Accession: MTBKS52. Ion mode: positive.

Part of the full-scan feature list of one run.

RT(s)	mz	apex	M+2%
901	572.488	1.4e1	-
901	630.597	1.3e1	-
902	604.567	1.7e1	-
902	338.334	1.6e1	-
902	591.562	1.2e1	-
902	541.196	3.7e1	-
902	339.164	2.9e1	-
902	468.448	2.0e1	-
902	512.511	2.0e1	-
902	156.992	1.9e1	-
902	596.606	1.9e1	-
902	567.570	1.4e1	-
903	337.167	5.2e1	-
903	507.261	4.9e1	-
903	524.514	3.4e1	-
903	592.575	2.8e1	-
903	553.557	1.9e1	-
903	521.487	1.3e1	-
903	522.491	3.3e1	-
903	494.463	2.3e1	-
903	512.499	1.9e1	-
903	506.467	1.7e1	-
903	495.469	1.4e1	-
903	112.080	9.1e0	-
903	429.318	8.1e0	-
904	138.979	3.0e1	-
904	634.628	2.5e1	-
904	302.973	1.8e1	-
904	672.631	1.6e1	-
904	605.581	1.3e1	-
904	258.914	1.2e1	-
904	509.487	1.0e1	-
904	101.506	4.3e1	-
904	137.964	2.2e1	-
904	540.549	1.8e1	-
904	609.610	1.7e1	-
904	581.579	1.6e1	-
904	656.610	1.4e1	-
904	519.463	1.0e1	-
905	453.778	3.7e1	-
905	590.559	3.0e1	-
905	576.543	2.5e1	-
905	633.617	1.6e1	-
905	182.195	1.6e1	-
905	110.958	1.2e1	-
905	570.585	9.6e0	-
905	142.991	4.3e1	-
905	453.786	4.1e1	-
905	510.497	3.2e1	-
905	563.538	2.0e1	-
905	532.485	1.9e1	-
905	660.639	1.8e1	-
905	185.988	1.5e1	-
905	126.963	1.1e1	-
905	509.487	1.0e1	-
905	136.023	1.0e1	-
906	566.560	3.2e1	-
906	511.502	1.9e1	-
906	606.594	2.3e1	-
906	549.523	1.5e1	-
907	534.505	3.0e1	-
907	520.486	3.0e1	-
907	113.516	1.4e1	-
907	154.978	1.1e1	-
907	101.073	5.4e1	-
907	564.537	3.0e1	-
907	593.590	2.2e1	-
907	616.562	2.2e1	-
907	543.197	1.9e1	-
908	142.994	3.7e1	-
908	568.573	3.5e1	-
908	508.483	3.1e1	-
908	167.985	1.9e1	-
908	484.487	1.7e1	-
908	354.936	8.1e0	-
908	117.962	2.9e1	-
908	588.531	2.3e1	-
908	102.507	1.6e1	-
908	575.539	1.3e1	-
908	187.981	1.2e1	-
909	144.981	5.4e1	-
909	223.990	3.9e1	-
909	550.525	3.2e1	-
909	620.606	3.0e1	-
909	110.020	2.9e1	-
909	286.911	2.9e1	-
909	496.485	2.5e1	-
909	124.966	1.9e1	-
909	188.978	1.5e1	-
909	111.276	1.5e1	-
909	505.245	1.3e1	-
909	245.884	5.1e1	-
909	380.341	1.7e1	-
909	449.258	1.4e1	-
909	629.545	1.0e1	-
910	550.537	3.8e1	-
910	856.523	1.8e1	-
910	565.538	1.6e1	-
910	500.518	1.6e1	-
910	607.585	1.3e1	-
910	548.515	3.7e1	-
910	114.016	3.0e1	-
910	552.545	2.7e1	-
910	640.572	1.6e1	-
911	506.470	2.0e1	-
911	313.911	1.9e1	-
911	535.512	1.7e1	-
911	284.909	4.9e1	-
911	522.500	4.1e1	-
911	543.210	1.9e1	-
911	609.621	1.8e1	-
911	112.085	1.5e1	-
911	611.631	1.5e1	-
911	158.959	1.1e1	-
911	109.520	9.3e0	-
911	149.021	9.1e0	-
912	604.570	3.3e1	-
912	534.500	3.0e1	-
912	602.565	2.8e1	-
912	338.350	2.0e1	-
912	579.549	1.7e1	-
912	612.523	1.7e1	-
912	718.714	1.4e1	-
912	201.978	1.2e1	-
912	478.434	1.2e1	-
912	570.586	9.3e0	-
912	101.508	4.3e1	-
912	588.546	3.1e1	-
912	467.273	3.0e1	-
912	674.650	2.0e1	-
913	536.514	3.7e1	-
913	492.448	1.6e1	-
913	111.280	1.5e1	-
913	541.207	3.7e1	-
913	508.491	2.8e1	-
913	100.958	2.6e1	-
913	546.499	2.1e1	-
913	103.958	1.8e1	-
913	167.989	1.7e1	-
913	700.659	1.6e1	-
913	385.287	1.0e1	-
913	467.422	1.0e1	-
913	102.007	7.1e0	-
914	608.595	3.1e1	-
914	535.495	1.5e1	-
914	274.913	1.0e1	-
914	566.562	4.3e1	-
914	110.017	2.3e1	-
914	927.223	1.7e1	-
914	580.197	1.1e1	-
915	165.992	5.1e1	-
915	662.644	2.1e1	-
915	511.501	1.8e1	-
915	543.196	1.7e1	-
915	507.269	5.8e1	-
915	144.985	5.4e1	-
915	580.569	3.3e1	-
915	124.962	1.6e1	-
915	163.993	7.1e0	-
916	552.552	4.2e1	-
916	524.518	3.7e1	-
916	564.541	3.3e1	-
916	498.495	2.4e1	-
916	567.571	2.1e1	-
916	526.515	2.8e1	-
916	540.550	2.8e1	-
916	862.483	1.0e1	-
917	624.635	3.0e1	-
917	646.622	2.8e1	-
917	188.982	8.1e0	-
917	586.539	1.8e1	-
917	485.284	1.7e1	-
917	715.202	1.5e1	-
918	145.958	5.1e1	-
918	539.526	2.2e1	-
918	113.520	1.9e1	-
918	154.967	1.3e1	-
918	590.224	1.2e1	-
918	554.556	3.6e1	-
918	138.976	3.1e1	-
918	546.510	2.6e1	-
918	167.985	2.2e1	-
918	559.484	2.0e1	-
918	495.452	1.0e1	-
918	126.960	8.4e0	-
918	709.610	7.3e0	-
919	622.619	3.4e1	-
919	506.471	2.4e1	-
919	674.637	2.2e1	-
919	579.535	1.9e1	-
919	523.504	1.6e1	-
919	201.973	1.3e1	-
919	611.614	1.2e1	-
919	662.654	2.5e1	-
919	577.545	2.2e1	-
919	498.510	1.7e1	-
919	642.613	1.4e1	-
919	615.555	1.2e1	-
919	357.255	1.2e1	-
920	117.964	2.8e1	-
920	555.570	1.8e1	-
920	183.962	1.3e1	-
920	606.590	4.8e1	-
920	534.499	3.8e1	-
920	631.600	2.1e1	-
920	103.961	2.0e1	-
920	449.261	1.6e1	-
921	538.531	5.2e1	-
921	101.010	4.1e1	-
921	588.538	2.7e1	-
921	110.018	2.5e1	-
921	563.528	2.3e1	-
921	217.106	1.0e1	-
921	144.980	5.9e1	-
921	284.907	4.1e1	-
921	520.470	2.9e1	-
921	607.577	2.2e1	-
921	480.431	1.7e1	-
921	519.484	1.0e1	-
922	142.990	4.9e1	-
922	560.518	3.3e1	-
922	592.265	3.0e1	-
922	559.504	1.2e1	-
922	302.905	1.0e1	-
922	620.604	4.2e1	-
922	165.994	3.6e1	-
922	576.545	3.6e1	-
922	146.982	3.4e1	-
922	618.600	3.2e1	-
922	650.665	2.7e1	-
922	113.516	1.0e1	-
923	576.554	3.8e1	-
923	565.543	3.0e1	-
923	256.906	2.1e1	-
923	544.492	1.8e1	-
923	523.493	1.6e1	-
923	641.620	1.1e1	-
923	478.433	1.1e1	-
923	608.604	4.3e1	-
923	494.464	2.8e1	-
923	156.992	1.9e1	-
923	101.967	1.6e1	-
923	401.290	1.4e1	-
923	102.507	1.3e1	-
923	656.635	1.2e1	-
924	548.527	4.3e1	-
924	245.882	3.6e1	-
924	138.982	2.8e1	-
924	662.638	2.5e1	-
924	686.629	2.4e1	-
924	661.646	1.7e1	-
924	599.516	1.6e1	-
924	185.992	1.2e1	-
924	223.990	4.2e1	-
924	620.615	3.7e1	-
924	508.485	3.4e1	-
924	549.517	2.6e1	-
924	528.432	1.6e1	-
924	113.963	1.4e1	-
924	673.634	1.4e1	-
924	895.390	1.1e1	-
925	676.667	2.5e1	-
925	514.516	1.9e1	-
925	516.451	1.3e1	-
925	522.498	4.4e1	-
925	539.532	2.3e1	-
925	105.958	1.4e1	-
925	355.277	1.3e1	-
926	534.506	3.0e1	-
926	338.348	2.9e1	-
926	635.625	2.8e1	-
926	103.956	1.7e1	-
926	643.593	1.3e1	-
926	594.596	3.5e1	-
926	568.582	3.3e1	-
926	563.524	3.0e1	-
926	509.490	1.5e1	-
926	716.691	1.4e1	-
926	857.522	1.4e1	-
926	109.518	1.1e1	-
927	115.966	4.9e1	-
927	540.535	3.6e1	-
927	618.588	3.6e1	-
927	590.555	3.4e1	-
927	593.571	3.4e1	-
927	146.979	3.3e1	-
927	628.585	2.9e1	-
927	621.613	2.5e1	-
927	518.467	1.7e1	-
927	244.885	1.6e1	-
927	928.231	1.5e1	-
927	167.989	1.3e1	-
927	648.629	4.2e1	-
927	588.551	2.6e1	-
927	494.477	2.4e1	-
927	498.510	2.2e1	-
927	542.573	1.6e1	-
928	538.528	5.4e1	-
928	592.567	4.4e1	-
928	380.341	1.3e1	-
928	188.971	8.1e0	-
928	528.546	2.4e1	-
928	506.474	2.0e1	-
928	541.559	1.9e1	-
928	113.967	1.1e1	-
929	548.512	4.1e1	-
929	496.474	3.0e1	-
929	551.536	2.7e1	-
929	577.533	2.3e1	-
929	513.519	1.4e1	-
929	687.663	1.3e1	-
929	689.663	1.1e1	-
929	751.522	1.0e1	-
929	646.619	4.1e1	-
929	526.523	3.8e1	-
929	715.187	1.8e1	-
929	544.496	1.8e1	-
929	443.318	1.2e1	-
930	648.648	4.4e1	-
930	632.608	3.2e1	-
930	563.535	3.1e1	-
930	638.642	2.8e1	-
930	614.570	2.3e1	-
930	509.483	2.0e1	-
930	391.290	1.5e1	-
930	481.454	8.1e0	-
930	650.646	3.2e1	-
930	591.577	2.0e1	-
930	124.967	1.3e1	-
930	895.407	1.3e1	-
931	145.959	4.7e1	-
931	534.495	3.9e1	-
931	453.776	3.0e1	-
931	702.664	1.9e1	-
931	131.535	9.1e0	-
932	660.638	3.5e1	-
932	609.601	3.4e1	-
932	565.550	2.0e1	-
932	663.653	1.9e1	-
932	102.130	1.7e1	-
932	569.578	1.6e1	-
932	634.611	4.5e1	-
932	662.665	3.3e1	-
932	603.563	3.1e1	-
932	512.500	2.7e1	-
932	649.652	2.1e1	-
932	706.702	1.7e1	-
932	716.688	1.3e1	-
933	604.574	4.3e1	-
933	510.497	3.8e1	-
933	652.668	3.0e1	-
933	575.528	2.6e1	-
933	536.518	5.1e1	-
933	630.582	3.5e1	-
933	284.914	3.4e1	-
933	861.477	2.7e1	-
933	570.604	1.2e1	-
933	102.507	1.1e1	-
934	592.574	5.7e1	-
934	565.538	3.2e1	-
934	539.539	2.5e1	-
934	112.081	1.7e1	-
934	241.889	1.1e1	-
934	335.289	1.0e1	-
934	562.529	5.3e1	-
934	520.485	3.3e1	-
934	546.487	2.7e1	-
934	532.485	2.7e1	-
934	547.502	1.7e1	-
934	712.684	1.3e1	-
934	862.463	1.1e1	-
934	246.884	1.0e1	-
935	638.635	3.8e1	-
935	619.584	3.0e1	-
935	569.589	2.8e1	-
935	525.519	2.2e1	-
935	573.507	1.9e1	-
935	158.964	1.5e1	-
935	608.602	4.8e1	-
935	551.522	3.0e1	-
935	635.620	2.8e1	-
935	621.610	2.3e1	-
935	856.506	2.0e1	-
935	137.967	9.2e0	-
936	576.544	5.0e1	-
936	610.608	4.6e1	-
936	636.628	4.0e1	-
936	582.597	3.6e1	-
936	553.547	3.4e1	-
936	563.534	2.8e1	-
936	494.468	2.7e1	-
936	670.605	1.7e1	-
936	149.020	1.4e1	-
936	380.340	1.3e1	-
936	606.585	5.2e1	-
936	566.556	5.1e1	-
936	145.960	4.1e1	-
936	568.584	3.8e1	-
936	638.648	3.4e1	-
936	648.645	3.4e1	-
